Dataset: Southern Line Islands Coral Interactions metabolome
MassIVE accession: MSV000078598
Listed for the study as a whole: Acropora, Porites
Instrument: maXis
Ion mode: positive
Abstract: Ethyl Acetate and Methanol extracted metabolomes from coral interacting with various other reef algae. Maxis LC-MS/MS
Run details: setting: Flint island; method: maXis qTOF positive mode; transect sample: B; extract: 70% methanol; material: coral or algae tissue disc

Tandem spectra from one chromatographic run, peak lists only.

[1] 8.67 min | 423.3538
**LARGE (above 25% of base peak)** 421.244, 118.087, 288.925, 389.228, 185.050, 291.173, 365.199, 137.095, 327.297, 123.119, 268.116, 295.196, 339.207, 351.217, 289.142, 305.183, 344.284, 265.143, 163.075, 172.204, 270.307, 321.804, 150.954, 188.144, 251.239, 124.933, 237.108, 240.124, 137.128, 321.162, 155.899, 224.075, 247.167, 281.063, 251.191, 333.236

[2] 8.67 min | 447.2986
**LARGE (above 25% of base peak)** 123.078, 445.328, 223.131, 399.232, 151.084, 285.152, 427.334, 445.380, 331.085, 372.285, 161.129, 166.164, 335.198, 149.128, 185.112, 334.200, 365.237, 219.056, 351.296, 367.317, 181.118, 347.297, 430.309, 445.225, 350.118, 433.374, 177.088, 411.281, 315.166, 371.233, 381.290, 392.312, 218.994, 261.136, 359.279, 390.293

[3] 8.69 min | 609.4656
**LARGE (above 25% of base peak)** 335.259, 241.195, 147.116, 335.213, 155.069, 121.100, 181.099, 123.041, 237.160, 255.176, 243.208, 331.227, 147.086, 221.102, 250.186, 241.167, 261.218, 129.078, 271.241, 269.186, 332.217, 308.182, 477.434, 211.150, 101.068, 260.208, 262.154, 117.072, 155.091, 315.279, 201.097, 309.150, 133.107, 137.129, 159.123, 211.142

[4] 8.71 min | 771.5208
**LARGE (above 25% of base peak)** 335.261, 486.252, 601.439, 161.141, 128.108, 391.234, 116.078, 253.147, 331.225, 336.256, 460.327, 610.468, 159.139, 131.074, 133.068, 175.110, 137.132, 305.233, 122.107, 497.331, 105.070, 133.098, 198.120, 233.108, 257.199, 321.255, 332.299, 365.139, 467.346, 210.052, 419.312, 694.476, 161.109, 171.070, 211.129, 321.216

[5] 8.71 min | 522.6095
**LARGE (above 25% of base peak)** 270.314, 190.142, 481.245, 229.072, 123.054, 286.313, 449.916, 239.123, 177.091, 217.087, 293.129, 363.289, 421.275, 139.015, 151.148, 169.095, 221.076, 427.277, 519.358, 520.356, 135.126, 464.514, 252.123, 283.143, 347.917, 461.259, 100.090, 259.197, 329.231, 363.251, 506.562, 131.074, 475.360, 519.852, 153.094, 241.168

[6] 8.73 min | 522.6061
**LARGE (above 25% of base peak)** 522.599
**SMALL (below 25%)** 191.217, 261.136, 338.156, 433.259, 237.116, 272.291, 184.074, 221.091, 293.136, 191.098, 473.448, 219.177, 451.247, 435.211, 439.328, 249.099, 293.164, 464.337, 161.146, 458.357, 520.288, 141.095, 301.195, 317.205, 431.322, 519.390, 171.119, 229.078, 334.281, 153.121, 370.150, 109.101, 136.046, 173.133, 463.270

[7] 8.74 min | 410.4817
**LARGE (above 25% of base peak)** 112.999, 133.103, 135.080, 281.194, 181.099, 123.116, 189.010, 385.800, 193.120, 205.195, 364.212, 135.117, 207.140, 408.210, 151.149, 155.013, 163.110, 300.112, 109.103, 121.101, 186.217, 107.086, 365.238, 125.094, 215.145, 171.117, 187.233, 214.246, 292.159, 282.280, 288.294, 97.104, 189.095, 244.157, 257.065, 230.159

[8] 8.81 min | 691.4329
**LARGE (above 25% of base peak)** 358.305, 358.355, 423.228, 433.217, 359.317, 447.318, 469.955, 689.470, 436.255, 108.080, 505.370, 226.950, 413.047, 535.437, 365.325, 358.155, 448.849, 629.457, 394.180, 407.368, 356.294, 421.157, 577.334, 151.123, 335.227, 217.202, 434.241, 184.072, 125.134, 153.094, 157.102, 181.118, 495.260, 647.364, 235.133, 362.925

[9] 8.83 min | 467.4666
**LARGE (above 25% of base peak)** 449.446, 450.435, 208.173, 172.119
**SMALL (below 25%)** 465.293, 465.281, 407.392, 309.332, 367.253, 142.014, 193.095, 433.420, 116.052, 406.436, 265.172, 464.319, 229.192, 467.462, 161.062, 225.074, 96.046, 145.102, 119.084, 141.952, 171.114, 293.214, 397.280, 181.158, 210.181, 319.229, 109.103, 125.134, 240.912, 449.524, 163.149, 179.101

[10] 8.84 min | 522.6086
**LARGE (above 25% of base peak)** 225.074, 323.149, 168.069, 270.324, 237.152, 445.259, 178.096, 305.173, 157.082, 209.078, 459.353, 190.123, 143.107, 189.794, 254.286, 441.370, 141.097, 235.139, 255.287, 519.332, 520.364, 184.065, 277.177, 337.256, 295.150, 348.192, 460.310, 489.426, 281.104, 520.469, 333.208, 349.240, 362.845, 388.204, 144.833, 375.333

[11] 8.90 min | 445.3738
**LARGE (above 25% of base peak)** 443.343, 346.259, 165.140, 333.273, 161.012, 150.102, 254.178, 109.099, 205.156, 223.137, 167.151, 217.159, 205.117, 232.164, 261.120, 138.062, 193.087, 307.162, 221.111, 278.182, 443.258, 287.233, 358.174, 187.146, 190.060, 218.115, 358.208, 137.149, 347.156, 398.070, 443.300, 207.062, 235.060, 279.187, 379.249, 232.880

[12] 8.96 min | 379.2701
**LARGE (above 25% of base peak)** 98.984, 120.085, 233.126, 180.142, 339.042, 158.981, 137.151, 361.160, 377.213, 323.148, 155.013, 113.061, 199.017, 249.098, 331.263, 261.094, 217.862, 377.255, 207.102, 279.052, 173.135, 214.007
**SMALL (below 25%)** 321.087, 303.254, 233.038, 263.189, 281.190, 153.052, 163.151, 205.082

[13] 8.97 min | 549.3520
**LARGE (above 25% of base peak)** 185.080, 546.378, 225.078, 281.139, 437.216, 489.317, 547.380, 491.329, 183.063, 167.067, 377.191
**SMALL (below 25%)** 435.264, 547.427, 434.249, 181.084, 207.062, 90.984, 156.043, 208.072, 376.187, 547.331, 226.079, 345.213, 149.138, 207.091, 338.130, 253.252, 354.335, 355.047, 490.318, 151.042, 332.169, 379.203, 167.102, 266.144, 279.191

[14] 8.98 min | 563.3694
**LARGE (above 25% of base peak)** 226.950, 563.367, 109.099, 561.335, 561.383, 561.435, 220.929, 245.100, 107.969, 178.101, 110.105, 560.444, 321.169, 203.075, 212.164, 521.596, 241.112, 419.361, 447.374, 137.100, 189.100, 285.132, 295.146, 443.199, 523.821, 178.080, 146.985, 237.188, 500.522, 199.101, 500.210, 151.076, 163.072, 321.255, 334.211, 503.358

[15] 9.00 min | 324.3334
**LARGE (above 25% of base peak)** 279.198, 161.113, 181.064, 301.181, 111.041, 198.983, 301.893, 118.089, 206.161, 95.086, 306.081, 114.071, 186.213, 109.105, 308.230, 132.085
**SMALL (below 25%)** 282.293

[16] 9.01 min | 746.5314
**LARGE (above 25% of base peak)** 709.380, 744.579, 244.164, 270.723, 664.408, 206.141, 356.180, 405.279, 215.147, 209.135, 403.367, 612.771, 261.886, 302.709, 570.481, 273.181, 564.616, 681.165, 253.065, 263.144, 403.330, 154.093, 186.131, 661.405, 245.168, 264.181, 423.246, 544.905, 743.539, 335.168, 399.066, 402.266, 417.358, 544.357, 588.597, 305.140

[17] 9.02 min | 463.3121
**LARGE (above 25% of base peak)** 351.184, 461.275, 294.312, 263.197, 461.357, 289.174, 158.968, 123.043, 352.185, 149.133, 163.067, 206.201, 401.324, 207.051, 179.104, 330.148, 241.112, 286.313, 330.883, 443.282, 225.160, 333.284, 389.315, 139.036, 236.132, 163.141, 253.100, 447.260, 461.311, 95.088, 249.114, 336.149, 361.198, 399.293, 461.482, 141.060

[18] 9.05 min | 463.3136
**LARGE (above 25% of base peak)** 123.042, 377.205, 461.286, 277.190, 319.197, 220.109, 206.156, 124.056, 461.366, 296.338, 444.986, 223.176, 351.182, 335.140, 358.962, 403.297, 290.165, 381.275, 453.270, 278.145, 407.241, 417.212, 433.217, 443.349, 207.137, 193.032, 313.145, 323.152, 365.226, 443.200, 207.104, 235.139, 345.290, 373.335, 214.258, 254.112

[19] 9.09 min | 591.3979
**LARGE (above 25% of base peak)** 479.261, 589.359, 501.067, 529.425, 433.400, 97.104, 115.074, 517.302, 376.221, 431.319, 461.249, 316.972, 91.883, 264.137, 473.381, 333.285, 588.439, 135.112, 137.093, 338.230, 502.431, 507.444, 489.564, 547.330, 257.122, 259.156, 317.167, 375.291, 459.377, 530.302, 576.680
**SMALL (below 25%)** 95.087, 131.076, 319.226, 393.253, 554.359

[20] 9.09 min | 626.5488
**LARGE (above 25% of base peak)** 283.187, 463.305, 331.232, 262.148, 504.471, 181.157, 569.398, 486.470, 225.125, 234.146, 396.268, 511.271, 558.385, 232.128, 464.307, 286.285, 241.098, 445.332, 335.232, 293.149, 151.153, 266.138, 400.066, 282.160, 375.152, 624.649, 226.963, 260.128, 291.116, 418.372, 219.113, 263.164, 275.133, 143.088, 197.076, 253.180

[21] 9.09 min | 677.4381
**LARGE (above 25% of base peak)** 617.387, 674.498, 675.549, 675.438, 150.027, 575.462, 279.084, 674.438, 565.302, 482.307, 163.149, 606.389, 191.178, 117.092, 335.253, 133.121, 157.120, 334.998, 588.468, 247.121, 272.157, 293.171, 329.242, 331.271, 367.316, 607.287, 287.163, 325.210, 349.296, 610.366, 264.153, 674.340, 675.499, 363.309, 408.386, 419.350

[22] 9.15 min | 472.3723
**LARGE (above 25% of base peak)** 153.055, 171.066, 125.060
**SMALL (below 25%)** 116.052, 135.044, 172.117, 365.191, 404.882, 169.090, 69.985, 360.231, 443.276, 216.133, 311.156, 143.102, 229.121, 157.082, 189.076, 257.065, 245.154, 248.079, 286.052, 173.070, 206.125, 253.077, 458.362, 137.061, 209.081, 234.106, 271.163, 239.235, 414.336, 431.271, 135.006, 172.066, 362.229

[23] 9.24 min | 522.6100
**LARGE (above 25% of base peak)** 464.520, 506.572, 413.276, 519.406, 482.539, 214.975, 123.074, 391.281, 350.252, 286.323, 480.516, 375.186, 135.115, 163.072, 473.309, 76.005, 465.519, 486.744, 109.097, 123.041, 173.130, 186.088, 461.284, 498.383, 180.158, 183.138, 181.097, 197.154, 282.865, 335.242, 334.288, 352.162, 252.866, 282.318, 133.089, 299.143

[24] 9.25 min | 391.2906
**LARGE (above 25% of base peak)** 149.023, 389.251, 279.157
**SMALL (below 25%)** 150.025, 280.161, 267.905, 107.090, 279.199, 105.034, 329.235, 389.180, 388.440, 221.120, 170.017, 135.048, 253.174, 123.114, 272.163, 148.961, 259.124, 123.034, 291.150, 322.198, 335.169, 149.133, 295.082, 303.192, 331.259, 159.117, 121.027, 125.136, 268.208, 111.046, 277.127, 167.031, 191.066

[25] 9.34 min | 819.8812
**LARGE (above 25% of base peak)** 482.529, 483.530, 486.353
**SMALL (below 25%)** 480.513, 484.529, 487.353, 481.506, 451.383, 435.431, 273.162, 816.570, 572.396, 817.530

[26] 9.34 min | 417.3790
**LARGE (above 25% of base peak)** 319.161, 175.059, 273.024, 178.998, 191.139, 175.036, 329.224, 209.069, 361.215, 415.239, 415.279, 399.274, 221.055, 361.278, 375.202, 161.144, 357.200, 371.245, 172.118, 227.181, 156.076, 401.321, 317.203, 398.264, 293.139, 249.146, 372.285, 415.206, 249.114, 341.208, 375.248, 229.168, 134.027, 266.301, 345.194, 363.187

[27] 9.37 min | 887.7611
**LARGE (above 25% of base peak)** 266.138, 248.128, 378.263
**SMALL (below 25%)** 267.141, 249.131, 438.288, 379.268, 267.202, 423.227, 572.374, 153.050, 295.124, 220.139, 490.391, 174.129, 166.170, 246.964, 303.320, 266.235, 230.118, 171.106, 420.267, 112.088, 515.342, 203.127, 262.992, 487.433, 115.080, 338.343, 365.325, 387.044, 479.225, 549.504, 85.973, 175.097, 247.277

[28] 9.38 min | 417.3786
**LARGE (above 25% of base peak)** 113.008, 143.004, 415.283, 321.200, 173.835, 177.093, 193.081, 361.164, 415.203, 197.115, 415.348, 203.106, 226.983, 229.120, 297.173, 317.130, 123.036, 129.055, 219.136, 305.086, 390.202, 149.021, 189.909, 359.222, 373.311, 372.285, 161.040, 230.151, 275.083, 331.296, 371.222, 163.917, 175.076, 199.006, 209.112, 373.199

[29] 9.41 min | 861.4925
**LARGE (above 25% of base peak)** 793.487, 794.486, 859.544, 858.516, 859.615, 524.571
**SMALL (below 25%)** 795.489, 363.182, 398.141, 498.227, 646.265, 854.797, 573.638, 577.591, 538.605, 549.309, 525.270, 574.396, 583.870, 477.309, 580.398, 628.438, 659.410, 688.441, 399.210, 463.334, 579.382, 859.417, 110.022, 226.955, 470.347, 799.510, 449.160, 685.931, 859.682, 432.865

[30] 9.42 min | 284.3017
**LARGE (above 25% of base peak)** 266.281, 112.112, 197.134, 186.067, 186.132, 72.041, 126.128, 93.902, 140.056, 161.027, 252.262, 186.057, 97.104, 121.105, 271.155, 184.206, 119.083, 184.122, 267.287
**SMALL (below 25%)** 91.062, 250.139, 107.085, 225.238, 185.209, 95.088, 154.159, 98.097, 239.252, 124.111, 125.131, 175.067, 196.202, 246.048, 210.224, 238.253, 152.995

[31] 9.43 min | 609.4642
**LARGE (above 25% of base peak)** 606.428, 607.431, 322.167, 276.155, 336.180, 434.302, 275.211, 609.461, 258.150, 269.153, 331.208, 126.099, 303.128, 308.132, 295.707, 173.132, 283.199, 275.165, 294.155, 607.383, 135.121, 141.073, 149.113, 277.103, 409.309, 439.757, 497.325, 137.130, 175.146, 263.234, 405.315, 436.337, 121.103, 149.133, 158.960, 226.947

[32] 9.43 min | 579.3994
**LARGE (above 25% of base peak)** 577.359, 577.476, 186.131, 391.213, 105.074, 137.132, 243.122, 249.158, 351.183, 225.079, 232.154, 241.106, 169.048, 279.151, 477.126, 490.319, 294.046, 307.224, 576.381, 577.525
**SMALL (below 25%)** 226.952, 137.057, 196.079, 225.178, 106.949, 252.878, 278.138, 310.126, 396.300, 445.103, 449.244, 461.364, 125.091, 159.098, 243.948, 520.573

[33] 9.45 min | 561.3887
**LARGE (above 25% of base peak)** 559.440, 237.118, 558.448, 449.257, 559.479, 559.560, 223.119, 558.487, 157.149, 288.926, 487.392, 559.362, 332.716, 429.223, 491.330, 141.097, 495.515, 131.087, 189.048, 275.112, 243.945, 374.295, 379.221
**SMALL (below 25%)** 356.338, 559.180, 149.062, 431.395, 471.409, 486.799, 501.379, 503.444, 525.351, 453.392, 226.952, 245.184, 260.181

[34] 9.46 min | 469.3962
**LARGE (above 25% of base peak)** 123.080, 137.134, 151.169, 420.216, 205.119, 211.108, 173.074, 286.030, 181.093, 461.266, 295.146, 193.086, 198.038, 135.054, 116.055, 226.153, 453.121, 210.109, 452.324, 428.296, 172.120, 403.199, 466.547, 330.245, 218.088, 466.285, 117.959, 269.022, 203.171, 413.329, 425.332, 128.141, 136.074, 166.169, 412.953, 464.962

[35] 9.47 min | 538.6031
**LARGE (above 25% of base peak)** 536.578, 286.307
**SMALL (below 25%)** 284.295, 282.319, 521.576, 287.314, 518.387, 535.443, 159.084, 497.300, 253.145, 420.866, 501.288, 109.061, 192.114, 197.123, 270.317, 445.754, 433.291, 503.817, 536.694, 300.867, 403.252, 414.241, 535.482, 184.884, 186.118, 200.116, 254.276, 362.841, 477.366, 492.547, 525.119, 535.344, 163.146, 193.089

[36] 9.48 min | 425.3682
**LARGE (above 25% of base peak)** 423.226, 398.216, 411.354, 324.251, 178.105, 320.136, 377.290, 360.339, 228.262, 282.182, 150.094, 172.118, 289.145, 109.102, 395.294, 325.331, 331.292, 240.263, 407.275, 110.843, 361.269, 175.147, 387.157, 423.195, 163.146, 253.154, 309.139, 422.239, 405.205, 233.068, 324.111, 338.221, 276.200, 421.009, 193.087, 293.176

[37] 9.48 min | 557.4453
**LARGE (above 25% of base peak)** 555.358, 216.939, 493.409, 246.907, 554.888, 173.127, 508.555, 285.305, 189.051, 191.183, 276.924, 223.134, 555.475, 486.405, 205.082, 284.289, 252.129, 329.193, 429.253, 195.175, 317.265, 501.457, 218.918, 330.828, 158.960, 317.123, 434.327, 307.161, 360.335, 448.266, 173.082, 450.266, 471.418, 193.156, 471.142, 226.949

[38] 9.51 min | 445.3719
**LARGE (above 25% of base peak)** 359.256, 443.345, 274.137, 335.256, 195.061, 199.124, 109.101, 262.154, 387.322, 235.102, 289.098, 429.240, 203.038, 387.242, 405.947, 205.117, 353.287, 247.174, 361.262, 373.304, 235.131, 360.166, 377.263, 289.217, 244.848, 253.218, 417.204, 352.278, 184.874, 232.215, 357.279, 231.055, 386.246, 401.273, 443.279, 324.201

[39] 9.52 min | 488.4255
**LARGE (above 25% of base peak)** 485.405, 445.333, 267.115, 158.967, 179.110, 485.792, 163.075, 375.220, 389.268, 420.283, 280.287, 311.158, 359.285, 486.401, 121.106, 357.226, 151.152, 197.115, 191.068, 330.170, 469.334, 135.121, 293.141, 307.145, 349.188, 188.903, 242.282, 181.086, 235.133, 277.173, 360.208, 402.306, 417.228, 431.380, 219.145, 399.206

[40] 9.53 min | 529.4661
**LARGE (above 25% of base peak)** 529.464, 527.728, 398.360, 189.018, 503.318, 352.351, 251.122, 349.177, 527.450, 125.093, 149.094, 183.178, 383.330, 457.395, 459.235, 165.094, 401.253, 275.139, 319.222, 387.303, 465.285, 123.111, 175.042, 226.951, 257.039, 405.346, 395.089, 469.328, 470.400, 498.818, 511.239
**SMALL (below 25%)** 212.194, 277.180, 527.413, 191.024, 223.167
